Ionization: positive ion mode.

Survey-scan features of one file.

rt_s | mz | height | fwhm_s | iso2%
16 | 203.223 | 2.2e5 | 2 | -
17 | 129.135 | 6.8e4 | 3 | -
17 | 112.109 | 4.4e4 | 3 | -
18 | 110.006 | 3.3e5 | 2 | 13
18 | 128.017 | 2.6e5 | 2 | -
18 | 241.999 | 1.4e5 | 1 | -
18 | 223.987 | 9.7e4 | 1 | -
18 | 123.037 | 7.6e4 | 2 | 13
18 | 260.007 | 4.9e4 | 1 | -
18 | 199.611 | 4.3e4 | 2 | -
19 | 130.085 | 2.5e5 | 1 | -
19 | 147.111 | 6.2e4 | 1 | -
20 | 207.051 | 2.0e5 | 1 | -
20 | 191.075 | 1.9e5 | 1 | -
20 | 343.025 | 1.5e5 | 1 | 6
20 | 358.999 | 8.3e4 | 2 | -
20 | 327.052 | 7.1e4 | 1 | -
20 | 562.959 | 4.8e4 | 2 | -
20 | 546.988 | 4.4e4 | 1 | -
20 | 258.896 | 1.8e5 | 1 | -
20 | 462.861 | 1.4e5 | 1 | -
20 | 122.922 | 1.3e5 | 1 | -
20 | 478.836 | 1.2e5 | 1 | 16
20 | 223.023 | 1.1e5 | 1 | -
20 | 394.873 | 1.0e5 | 1 | -
20 | 446.887 | 8.5e4 | 1 | -
20 | 219.080 | 7.7e4 | 2 | -
20 | 378.900 | 6.6e4 | 1 | -
20 | 410.846 | 6.5e4 | 1 | -
20 | 190.910 | 6.5e4 | 1 | -
20 | 226.948 | 5.7e4 | 1 | -
20 | 530.849 | 5.1e4 | 1 | -
20 | 546.822 | 4.4e4 | 1 | -
20 | 206.884 | 4.4e4 | 2 | -
20 | 598.835 | 4.4e4 | 1 | -
20 | 235.056 | 1.9e5 | 1 | -
20 | 251.029 | 1.0e5 | 1 | -
21 | 239.918 | 4.5e4 | 1 | -
21 | 296.066 | 8.6e5 | 1 | 5
21 | 280.092 | 2.7e5 | 1 | -
21 | 175.117 | 1.0e6 | 2 | -
21 | 203.051 | 4.0e5 | 2 | -
21 | 206.053 | 1.3e5 | 2 | -
21 | 222.028 | 1.3e5 | 1 | -
21 | 156.074 | 4.7e4 | 1 | -
21 | 158.089 | 4.3e4 | 1 | -
22 | 184.072 | 1.6e6 | 1 | 1
22 | 258.110 | 1.3e6 | 1 | -
22 | 104.106 | 1.0e6 | 2 | -
22 | 130.048 | 1.6e5 | 1 | -
22 | 162.110 | 9.5e5 | 2 | -
22 | 219.047 | 1.3e5 | 2 | -
22 | 365.103 | 3.1e5 | 2 | -
22 | 98.983 | 2.3e5 | 2 | -
22 | 381.078 | 1.3e5 | 2 | -
22 | 118.086 | 4.2e5 | 2 | -
22 | 287.242 | 1.5e5 | 2 | -
23 | 203.147 | 2.0e5 | 1 | -
23 | 90.053 | 1.1e5 | 1 | -
23 | 527.159 | 7.2e4 | 2 | 4
23 | 146.115 | 4.6e4 | 2 | -
23 | 132.074 | 1.5e6 | 2 | -
23 | 116.068 | 6.8e4 | 2 | -
23 | 144.100 | 5.1e5 | 1 | -
23 | 247.041 | 5.8e4 | 3 | -
24 | 160.131 | 1.1e5 | 1 | -
24 | 125.068 | 4.9e4 | 2 | -
24 | 112.048 | 4.4e4 | 2 | -
24 | 192.157 | 6.4e4 | 2 | -
24 | 204.123 | 1.2e6 | 2 | 1
25 | 203.049 | 5.4e4 | 5 | -
27 | 177.956 | 9.7e4 | 9 | -
30 | 214.087 | 5.1e4 | 6 | 5
31 | 125.983 | 8.5e4 | 6 | -
31 | 143.995 | 5.4e4 | 4 | -
31 | 214.917 | 1.2e6 | 1 | -
31 | 84.958 | 1.1e6 | 1 | -
31 | 298.041 | 1.2e5 | 1 | -
33 | 112.051 | 7.4e4 | 2 | -
33 | 192.159 | 4.8e4 | 2 | -
33 | 174.992 | 1.4e5 | 3 | -
33 | 219.020 | 1.3e5 | 2 | -
34 | 169.037 | 2.0e5 | 2 | -
34 | 204.125 | 9.1e5 | 2 | -
34 | 123.056 | 1.0e6 | 2 | -
35 | 133.033 | 1.7e5 | 2 | -
35 | 150.059 | 6.8e4 | 3 | -
35 | 308.093 | 9.3e5 | 3 | 3
35 | 346.039 | 7.6e4 | 3 | -
35 | 179.048 | 6.8e4 | 3 | 4
36 | 137.048 | 3.4e6 | 3 | -
36 | 159.027 | 2.2e5 | 3 | -
36 | 220.999 | 1.1e5 | 3 | -
36 | 119.035 | 7.1e4 | 3 | -
36 | 137.320 | 6.1e4 | 3 | -
41 | 153.041 | 5.6e5 | 3 | -
41 | 348.069 | 1.9e5 | 4 | 2
45 | 202.180 | 6.1e5 | 5 | -
49 | 152.057 | 1.2e5 | 8 | -
50 | 261.057 | 6.1e4 | 6 | -
50 | 329.031 | 9.9e4 | 6 | -
51 | 267.059 | 2.4e5 | 4 | -
52 | 136.076 | 4.9e5 | 4 | -
52 | 165.054 | 3.4e5 | 4 | -
52 | 182.083 | 2.8e5 | 4 | 1
52 | 123.044 | 1.9e5 | 4 | -
52 | 119.051 | 1.8e5 | 4 | -
52 | 147.044 | 1.3e5 | 4 | -
52 | 95.049 | 5.1e4 | 4 | -
52 | 91.054 | 4.9e4 | 4 | -
60 | 132.102 | 8.4e4 | 3 | -
60 | 86.097 | 4.4e4 | 3 | -
60 | 216.056 | 7.2e4 | 3 | -
61 | 214.917 | 1.2e6 | 1 | -
61 | 84.958 | 1.2e6 | 1 | -
61 | 186.921 | 2.6e5 | 2 | -
61 | 344.875 | 2.2e5 | 2 | -
61 | 232.927 | 1.2e5 | 2 | -
61 | 298.041 | 1.1e5 | 1 | -
61 | 279.092 | 7.0e4 | 1 | -
61 | 316.052 | 4.6e4 | 1 | -
62 | 613.158 | 1.3e5 | 4 | 11
63 | 307.084 | 5.9e5 | 4 | -
63 | 326.058 | 1.6e5 | 4 | -
63 | 345.030 | 5.5e4 | 5 | -
63 | 484.116 | 5.5e4 | 4 | 9
75 | 268.107 | 1.2e5 | 4 | -
75 | 136.062 | 4.8e4 | 5 | -
80 | 125.987 | 1.5e5 | 54 | -
88 | 152.058 | 2.5e5 | 5 | -
88 | 292.073 | 4.8e4 | 7 | -
88 | 137.047 | 1.5e6 | 6 | -
88 | 353.041 | 7.0e4 | 6 | -
89 | 559.154 | 7.1e5 | 5 | 3
89 | 291.070 | 5.6e5 | 8 | -
89 | 307.045 | 1.2e5 | 9 | -
89 | 220.999 | 4.8e4 | 6 | -
91 | 214.917 | 1.2e6 | 1 | -
91 | 84.958 | 1.1e6 | 1 | -
91 | 344.875 | 2.2e5 | 2 | -
91 | 298.042 | 1.3e5 | 1 | -
91 | 232.927 | 1.2e5 | 2 | -
91 | 279.093 | 7.7e4 | 2 | -
91 | 599.083 | 7.6e4 | 1 | -
91 | 316.052 | 4.6e4 | 2 | -
91 | 241.978 | 4.3e4 | 2 | -
92 | 214.091 | 7.6e4 | 82 | -
100 | 173.078 | 4.4e4 | 5 | -
104 | 143.998 | 1.4e5 | 51 | -
107 | 188.068 | 6.6e4 | 3 | 1
112 | 346.034 | 4.8e4 | 2 | -
112 | 112.050 | 4.3e4 | 2 | -
113 | 152.057 | 7.1e4 | 2 | -
113 | 669.106 | 5.0e4 | 2 | -
114 | 120.083 | 3.2e6 | 3 | -
114 | 103.055 | 7.7e5 | 2 | -
114 | 166.086 | 5.7e5 | 3 | 1
114 | 118.066 | 8.5e4 | 2 | -
114 | 95.049 | 8.4e4 | 3 | -
114 | 120.336 | 7.1e4 | 2 | -
114 | 250.038 | 6.7e4 | 3 | -
114 | 369.112 | 4.8e4 | 2 | -
114 | 149.061 | 4.3e4 | 3 | -
116 | 320.097 | 2.9e5 | 2 | -
121 | 214.917 | 1.2e6 | 1 | -
121 | 84.958 | 1.1e6 | 1 | -
121 | 186.921 | 2.3e5 | 1 | -
121 | 344.875 | 2.2e5 | 2 | -
121 | 298.041 | 9.2e4 | 1 | -
121 | 279.092 | 7.4e4 | 1 | -
121 | 125.987 | 1.6e5 | 125 | -
122 | 427.226 | 2.5e5 | 2 | -
125 | 427.141 | 8.3e4 | 2 | 6
126 | 172.073 | 7.1e5 | 2 | 1
126 | 128.047 | 1.7e5 | 2 | -
127 | 217.104 | 3.4e5 | 2 | -
128 | 230.138 | 7.5e4 | 3 | -
128 | 230.141 | 7.2e4 | 3 | -
129 | 347.851 | 1.8e5 | 2 | -
129 | 521.272 | 1.3e5 | 2 | -
129 | 407.214 | 5.9e4 | 2 | -
129 | 360.501 | 5.6e4 | 2 | -
130 | 232.154 | 6.3e4 | 2 | -
133 | 334.160 | 6.4e4 | 2 | -
133 | 232.154 | 5.6e4 | 2 | -
133 | 297.169 | 3.6e5 | 2 | -
133 | 417.244 | 9.2e4 | 2 | -
133 | 593.328 | 4.9e4 | 2 | -
134 | 517.262 | 6.2e4 | 3 | -
134 | 365.212 | 4.5e5 | 2 | -
134 | 302.195 | 1.1e5 | 2 | -
135 | 185.012 | 8.0e4 | 2 | -
135 | 331.068 | 7.9e4 | 2 | -
135 | 226.040 | 6.1e4 | 2 | -
138 | 261.130 | 1.3e5 | 2 | -
140 | 148.113 | 2.0e5 | 2 | -
140 | 188.071 | 2.8e6 | 2 | 1
140 | 146.060 | 4.7e5 | 2 | -
140 | 144.081 | 2.6e5 | 2 | -
140 | 159.092 | 5.7e4 | 2 | -
